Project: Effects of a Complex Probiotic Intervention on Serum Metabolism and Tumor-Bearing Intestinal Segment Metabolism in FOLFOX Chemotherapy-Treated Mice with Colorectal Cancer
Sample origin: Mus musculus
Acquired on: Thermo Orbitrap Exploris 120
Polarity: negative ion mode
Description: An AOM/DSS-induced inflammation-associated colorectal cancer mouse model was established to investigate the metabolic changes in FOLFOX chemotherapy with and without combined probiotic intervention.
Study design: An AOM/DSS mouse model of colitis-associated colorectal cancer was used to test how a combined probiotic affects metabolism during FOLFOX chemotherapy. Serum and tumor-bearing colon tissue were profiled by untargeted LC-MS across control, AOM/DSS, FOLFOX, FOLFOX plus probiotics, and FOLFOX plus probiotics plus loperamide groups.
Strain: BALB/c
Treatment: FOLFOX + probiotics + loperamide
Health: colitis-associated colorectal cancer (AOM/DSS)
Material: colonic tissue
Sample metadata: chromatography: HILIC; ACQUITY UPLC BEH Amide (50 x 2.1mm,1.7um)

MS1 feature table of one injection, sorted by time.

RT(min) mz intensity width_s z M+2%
3.33 663.998 2.1e5 3 - -
3.33 89.037 2.1e5 3 - -
3.33 645.468 2.0e5 5 - -
3.33 82.004 2.0e5 6 - -
3.33 812.025 1.9e5 3 - -
3.33 810.464 1.9e5 4 - -
3.33 352.211 1.9e5 4 - -
3.34 364.059 1.3e6 3 - -
3.34 152.044 9.8e5 3 - -
3.34 87.008 9.2e5 4 - -
3.34 282.056 9.1e5 3 - -
3.34 446.061 8.6e5 3 - -
3.34 154.947 8.5e5 4 - -
3.34 147.029 8.5e5 4 - -
3.34 182.031 7.9e5 5 - -
3.34 99.008 7.0e5 5 - -
3.34 190.035 6.3e5 5 - -
3.34 158.043 5.2e5 3 - -
3.34 668.021 5.0e5 4 - -
3.34 142.998 4.9e5 5 - -
3.34 122.022 4.7e5 11 - -
3.34 400.031 4.2e5 4 - -
3.34 528.065 4.0e5 4 - -
3.34 634.476 3.8e5 4 - -
3.34 274.039 3.6e5 3 - -
3.34 251.096 3.6e5 4 - -
3.34 586.018 3.5e5 4 - -
3.34 670.001 3.5e5 3 - -
3.34 111.008 3.2e5 3 - -
3.34 728.460 2.9e5 4 - -
3.34 112.988 2.9e5 4 - -
3.34 353.104 2.9e5 3 - -
3.34 468.043 2.8e5 4 - -
3.34 233.029 2.7e5 7 - -
3.34 94.980 2.5e5 5 - -
3.34 102.019 2.4e5 5 - -
3.34 610.067 2.3e5 4 - -
3.34 687.460 2.2e5 4 - -
3.34 686.469 2.2e5 3 - -
3.34 230.065 2.1e5 3 - -
3.34 664.490 1.5e5 3 - -
3.34 361.234 1.4e5 4 - -
3.34 758.474 1.4e5 3 - -
3.34 137.024 1.4e5 6 - -
3.35 141.022 1.3e6 7 - -
3.35 173.008 1.1e6 3 - -
3.35 165.040 9.7e5 3 - -
3.35 171.077 9.7e5 3 - -
3.35 155.020 8.2e5 5 - -
3.35 75.008 8.1e5 3 - -
3.35 298.023 3.1e5 3 - -
3.35 386.040 2.9e5 5 - -
3.35 304.038 2.9e5 5 - -
3.35 593.475 2.7e5 5 - -
3.35 504.016 2.3e5 4 - -
3.35 253.030 1.9e5 7 - -
3.35 193.035 1.8e5 9 - -
3.36 191.067 4.9e5 2 - -
3.36 810.881 1.8e5 7 - -
3.36 604.466 1.5e5 3 - -
3.38 131.034 4.0e5 3 - -
3.38 618.949 3.4e5 9 - -
3.38 658.972 2.2e5 13 - -
3.38 589.928 2.1e5 7 - -
3.38 712.932 1.7e5 4 - -
3.39 220.118 1.4e6 3 - -
3.39 532.981 1.3e6 14 - -
3.39 146.082 4.1e5 3 - -
3.39 429.036 3.8e5 3 - -
3.39 347.032 3.8e5 3 - -
3.39 216.023 2.8e5 2 - -
3.39 536.946 2.8e5 9 - -
3.39 142.995 2.6e5 9 - -
3.39 213.048 2.1e5 3 - -
3.40 450.978 1.3e6 14 1 -
3.40 141.010 1.2e6 3 - -
3.40 368.975 9.7e5 11 - -
3.40 286.973 5.1e5 11 - -
3.40 524.966 3.9e5 12 - -
3.40 638.945 3.9e5 10 - -
3.40 434.947 3.7e5 11 - -
3.40 651.935 3.4e5 12 - -
3.40 577.946 3.3e5 12 - -
3.40 720.949 3.2e5 13 - -
3.40 512.985 2.1e5 12 - -
3.40 483.964 2.0e5 8 - -
3.40 556.942 1.9e5 9 - -
3.40 329.987 1.7e5 14 - -
3.40 581.912 1.7e5 7 - -
3.40 100.985 1.6e5 10 - -
3.40 681.456 1.5e5 8 - -
3.41 598.953 1.1e6 10 1 -
3.41 516.950 7.4e5 9 - -
3.41 504.969 5.3e5 13 - -
3.41 557.951 4.8e5 9 - -
3.41 704.917 4.7e5 9 1 -
3.41 622.914 4.0e5 9 - -
3.41 610.933 4.0e5 12 - -
3.41 569.932 3.3e5 8 - -
3.41 663.915 2.8e5 7 - -
3.41 352.944 2.5e5 9 - -
3.41 528.930 2.4e5 8 - -
3.41 599.454 2.4e5 7 2 -
3.41 681.958 2.4e5 13 - -
3.41 630.929 2.0e5 9 - -
3.41 575.492 1.7e5 12 - -
3.42 312.001 1.1e6 3 - -
3.42 121.029 1.0e6 3 - -
3.42 290.019 1.0e6 3 - -
3.42 728.878 1.5e5 7 - -
3.42 566.469 1.5e5 8 - -
3.43 227.067 7.7e5 3 - -
3.43 204.970 3.2e5 11 - -
3.43 249.996 2.4e5 3 - -
3.43 558.452 1.5e5 9 - -
3.43 202.083 1.4e5 3 - -
3.44 239.076 4.5e5 7 - -
3.44 320.033 2.8e5 3 - -
3.44 241.093 2.2e5 6 - -
3.44 402.035 2.2e5 3 - -
3.44 546.472 2.1e5 11 - -
3.44 671.932 1.7e5 9 - -
3.44 744.910 1.6e5 9 - -
3.44 607.470 1.5e5 7 - -
3.44 826.911 1.4e5 9 - -
3.45 156.027 1.4e6 3 - -
3.45 101.980 4.4e5 11 - -
3.45 238.030 2.2e5 3 - -
3.45 232.093 1.9e5 4 - -
3.45 548.927 1.7e5 8 - -
3.45 401.129 1.7e5 3 - -
3.45 114.017 1.6e5 3 - -
3.45 384.949 1.6e5 10 - -
3.45 159.002 1.5e5 3 - -
3.45 495.944 1.4e5 9 - -
3.47 161.056 1.1e6 3 - -
3.47 341.107 3.1e5 3 - -
3.47 246.034 2.6e5 3 - -
3.47 194.905 2.6e5 7 - -
3.47 548.955 2.1e5 7 - -
3.47 630.959 2.0e5 9 - -
3.47 404.103 1.8e5 3 - -
3.47 606.939 1.5e5 9 - -
3.47 553.957 1.4e5 7 - -
3.48 429.992 1.5e5 8 - -
3.48 696.929 1.4e5 8 - -
3.49 164.038 3.2e5 4 - -
3.49 344.957 2.7e5 9 - -
3.49 472.002 1.8e5 7 - -
3.49 600.971 1.7e5 3 - -
3.49 614.929 1.6e5 6 - -
3.49 347.989 1.5e5 6 - -
3.50 248.998 3.6e5 3 - -
3.50 166.996 2.6e5 3 - -
3.50 331.001 2.4e5 3 - -
3.50 413.005 2.2e5 3 - -
3.50 218.077 2.0e5 3 - -
3.50 466.952 1.9e5 9 - -
3.50 495.964 1.7e5 8 - -
3.50 442.155 1.6e5 3 - -
3.51 204.033 4.2e5 3 - -
3.52 390.100 5.7e5 3 - -
3.52 661.039 3.5e5 3 - -
3.52 301.043 2.3e5 3 - -
3.52 472.104 2.2e5 3 - -
3.52 99.045 1.4e5 3 - -
3.53 473.072 1.2e6 3 1 -
3.53 331.049 1.1e6 5 1 -
3.53 413.051 1.0e6 3 1 -
3.53 202.083 6.6e5 3 - -
3.53 495.054 6.2e5 3 - -
3.53 555.075 5.1e5 3 - -
3.53 641.123 5.0e5 2 - -
3.53 581.102 4.7e5 3 - -
3.53 286.101 4.1e5 3 - -
3.53 579.037 3.8e5 3 - -
3.53 476.148 3.0e5 2 - -
3.53 371.041 3.0e5 5 - -
3.53 577.057 2.9e5 3 - -
3.53 289.038 2.8e5 5 - -
3.53 229.043 2.6e5 3 - -
3.53 228.098 2.4e5 5 - -
3.53 747.087 2.3e5 2 - -
3.53 637.078 2.3e5 3 - -
3.53 723.125 2.0e5 2 - -
3.53 665.084 1.9e5 2 - -
3.53 583.082 1.7e5 2 - -
3.53 429.025 1.7e5 11 - -
3.53 663.104 1.6e5 2 - -
3.53 489.046 1.6e5 3 - -
3.53 407.044 1.5e5 6 - -
3.53 261.054 1.4e5 3 - -
3.54 309.067 1.7e6 4 1 -
3.54 127.051 1.7e6 3 - -
3.54 477.117 1.4e6 3 1 -
3.54 481.162 1.0e6 3 - -
3.54 559.120 9.9e5 3 1 -
3.54 563.165 9.6e5 3 - -
3.54 528.203 7.6e5 4 1 -
3.54 128.035 6.4e5 5 - -
